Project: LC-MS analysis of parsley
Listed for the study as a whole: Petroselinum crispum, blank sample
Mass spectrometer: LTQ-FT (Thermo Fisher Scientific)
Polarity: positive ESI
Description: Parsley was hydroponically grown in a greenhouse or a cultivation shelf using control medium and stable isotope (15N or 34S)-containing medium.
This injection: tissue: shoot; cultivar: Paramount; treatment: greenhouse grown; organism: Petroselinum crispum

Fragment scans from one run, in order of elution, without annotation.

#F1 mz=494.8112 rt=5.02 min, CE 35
{"Mz": [449.1513,453.8443,437.1418,476.5312,406.3784,434.9318,466.9470,439.0511,298.2818,456.1496,362.2171,481.3601,471.0770,391.2204,477.3744,448.4463,387.1110,348.0611,279.1604,435.6973,313.2294,436.3427],
 "height": [100,62,53,52,40,39,32,27,22,20,19,19,18,18,18,16,15,15,14,14,13,13]}

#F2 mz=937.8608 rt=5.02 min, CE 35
{"Mz": [417.1847,891.5908,720.5966,467.0663,916.4688,920.4981,693.0390,431.4091,669.3445,762.5557,910.2308,583.2774,687.3240,321.3133,908.3151,487.2437,849.7521,727.8270,889.3805,892.3209,715.3763,745.8143],
 "height": [100,62,59,41,38,36,33,26,26,24,23,21,20,19,19,19,18,17,17,17,16,16]}

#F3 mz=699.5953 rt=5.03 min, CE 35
{"Mz": [652.9331,683.2069,430.4204,570.6393,377.3809,672.1515,678.3699,465.3098,447.4675,481.6847,679.0078,685.0989,663.1489,682.4560,615.0608,349.9141,619.1124,532.4935,431.2646,653.7756,427.5261,637.5159],
 "height": [100,69,59,41,39,29,26,26,26,24,24,21,21,20,20,19,19,18,18,18,18,18]}

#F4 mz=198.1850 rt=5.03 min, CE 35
{"Mz": [82.9112,96.9960,94.9677,121.0311,107.0286,111.0690,93.0069,68.9980,81.0508,180.0357,99.9865,114.0514,125.0247,128.0956,156.9124,86.0017,163.0164,71.9575,78.9322,139.1647,109.0098,177.0199],
 "height": [100,96,64,53,51,46,45,43,43,37,33,32,31,30,29,23,21,20,19,17,16,16]}

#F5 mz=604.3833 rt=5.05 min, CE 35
{"Mz": [474.9284,263.0547,531.0887,207.1094,369.1805,571.9551,559.8937,584.1407,567.8932,576.7063,361.9023,482.9348,473.9390,507.1207],
 "height": [100,78,63,59,11,9,6,6,5,4,3,3,3,3]}

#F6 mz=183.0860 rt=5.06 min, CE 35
{"Mz": [141.8528,164.9592,147.0448,128.9926],
 "height": [100,34,19,3]}

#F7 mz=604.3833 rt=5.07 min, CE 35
{"Mz": [587.3480,475.8644,221.7829,264.1736,207.9468,525.8766,559.3908,569.8050,530.5786,558.5760,531.9478,513.8212,566.2512,206.9598,567.0280,509.1343],
 "height": [100,86,54,43,38,38,27,25,24,23,22,18,18,17,15,13]}

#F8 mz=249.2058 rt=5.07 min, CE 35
{"Mz": [173.0185,114.9056,230.9927,116.8502,203.0479,175.0249,100.9559,207.9900,193.0324,207.0905,189.1343,221.1900],
 "height": [100,33,26,15,14,8,7,5,4,4,3,3]}

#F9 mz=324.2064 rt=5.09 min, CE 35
{"Mz": [268.1609,212.1453],
 "height": [100,3]}

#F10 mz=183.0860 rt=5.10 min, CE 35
{"Mz": [141.8659,164.9206,146.9207,128.9396,123.0677],
 "height": [100,31,21,4,2]}

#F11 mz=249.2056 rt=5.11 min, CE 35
{"Mz": [173.0592,114.8961,231.0245,203.0020,116.8590,174.9519,100.9428,193.0574,221.0025,189.0415,207.9785,133.0394,191.0237,207.1905],
 "height": [100,29,19,18,11,8,6,6,6,4,4,3,2,2]}

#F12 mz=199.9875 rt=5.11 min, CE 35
{"Mz": [158.8700,182.0975],
 "height": [100,3]}

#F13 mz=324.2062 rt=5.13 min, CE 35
{"Mz": [268.1780,212.1549],
 "height": [100,3]}

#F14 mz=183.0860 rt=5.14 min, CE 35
{"Mz": [141.8823,164.9487,146.9674,129.0173,123.0576],
 "height": [100,35,19,4,3]}

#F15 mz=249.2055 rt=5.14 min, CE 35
{"Mz": [172.9660,115.0016,231.0003,203.1028,116.9632,174.9907,100.9835,220.9953,189.0347,193.1012,158.9832],
 "height": [100,24,16,13,11,8,5,5,4,3,3]}

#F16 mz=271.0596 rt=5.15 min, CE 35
{"Mz": [152.8846,253.0602,203.1033,229.0227,225.0900,229.8982,238.7765,215.1468,252.1403,154.0448,211.9446,144.9552,211.0860,193.0267,243.1925,196.9473,235.1898,173.1328,147.1500,119.0120,161.1910,209.0028],
 "height": [100,57,55,41,35,28,20,14,13,10,10,9,8,7,6,5,4,4,4,4,4,3]}

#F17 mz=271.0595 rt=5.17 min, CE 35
{"Mz": [271.0622,152.9481,253.1676,225.0420,229.0499,230.0008,202.9771,252.0993,243.0109,238.8048,144.9034,163.0221,153.9431,121.0768,159.1821,147.1557,211.2480,119.0484,235.2080,173.1313,200.9728,190.9061],
 "height": [100,36,25,20,18,14,14,10,9,5,4,4,3,3,3,3,3,3,2,2,2,2]}

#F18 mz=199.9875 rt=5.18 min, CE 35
{"Mz": [158.8412,182.1684],
 "height": [100,3]}

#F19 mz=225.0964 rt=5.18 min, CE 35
{"Mz": [183.9819,207.0763,208.0442,189.1055,105.0572,209.1296,178.9141,164.9037,147.0990,111.0358,197.2327,194.9899,167.0008,181.0388,107.1032,176.8726,168.9102,99.9224,200.9868,115.0964,154.9574,193.0353],
 "height": [100,99,21,18,14,14,13,12,10,7,6,6,5,5,4,4,4,3,3,3,3,3]}

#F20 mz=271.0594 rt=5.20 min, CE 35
{"Mz": [152.9571,253.1381,228.9311,224.9635,203.0783,229.9951,243.0666,252.1807,144.8834,162.8855,225.9158,108.9640,215.0768,212.0663,200.9776,177.0743,238.8755,187.8971,183.0987,242.1545,189.1675,118.9346],
 "height": [100,59,55,55,38,24,17,14,12,10,9,9,8,8,6,6,5,4,4,4,4,4]}

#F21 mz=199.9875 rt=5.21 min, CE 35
{"Mz": [158.9482,182.1130],
 "height": [100,4]}

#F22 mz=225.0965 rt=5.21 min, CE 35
{"Mz": [206.9776,184.0535,189.1353,183.2200,208.1765,179.0924,104.9885,209.0119,147.0979,136.9946,169.1642,166.9995,197.0879,122.9153,204.9677,201.8416,100.1284,204.0587,119.0980],
 "height": [100,71,24,22,22,14,14,9,9,8,7,6,6,6,4,3,3,3,2]}

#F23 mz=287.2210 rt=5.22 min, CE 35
{"Mz": [269.0767,203.0870,245.8608,174.8272,224.8811,258.9963,124.9198,199.1160,241.1312,269.9538,201.0092,187.0083,222.8847,208.9315,231.1432,213.0647,258.1603,242.1218,204.0309,206.9154,194.9025,263.7345],
 "height": [100,66,46,35,34,28,28,24,22,19,17,15,11,11,9,9,9,8,8,7,7,6]}

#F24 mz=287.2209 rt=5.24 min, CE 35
{"Mz": [269.1055,202.7938,175.0546,224.9014,241.1406,245.9698,245.2935,270.1451,230.9454,251.0462,259.0266,206.9561,229.0291,187.0705,197.0486,227.0690,116.8800,257.0077,167.0730,151.0164,120.9772,124.8864],
 "height": [100,59,35,35,30,25,22,19,13,10,10,9,8,6,6,6,6,5,5,4,4,4]}

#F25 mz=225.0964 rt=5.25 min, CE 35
{"Mz": [206.9877,184.0086,208.1184,189.0341,183.0798,209.1399,179.0448,104.9372,147.0210,197.0893,165.0055,161.0446,122.9693,155.0183,205.2389,181.1012,121.1567,137.0716,100.1127,95.1307,203.9729,141.0846],
 "height": [100,87,26,22,20,17,16,15,12,9,7,5,5,4,4,4,3,3,3,3,2,2]}

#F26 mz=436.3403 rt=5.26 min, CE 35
{"Mz": [390.9613,390.3542,419.3230],
 "height": [100,8,3]}

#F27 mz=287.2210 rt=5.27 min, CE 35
{"Mz": [269.1080,203.0458,245.9159,175.0412,201.9933,259.0454,224.9510,163.1248,189.0000,125.0644,241.1172,272.0564,243.0404,229.0647,231.0618,251.3066,228.1013,223.0836,217.1873,199.0606,213.0629,121.0008],
 "height": [100,90,82,41,33,33,24,19,15,14,13,11,11,10,10,10,9,8,8,7,7,7]}

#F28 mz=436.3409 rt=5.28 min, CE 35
{"Mz": [390.9557,148.8860,260.7434],
 "height": [100,4,2]}

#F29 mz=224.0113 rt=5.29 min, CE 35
{"Mz": [182.9120,207.0517,200.8778,208.1246,195.1800,177.9361,163.9877,196.0748],
 "height": [100,25,6,6,3,2,2,2]}

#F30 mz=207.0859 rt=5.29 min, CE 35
{"Mz": [151.0433,189.0036,133.0600,145.0247,88.9637,128.9565,146.9852,111.0212,179.0259,161.0277,68.9568,163.0875,165.9699,136.9217,149.1132,100.9101,118.9562,82.9967],
 "height": [100,65,53,30,23,15,14,5,5,5,3,3,3,3,3,2,2,2]}
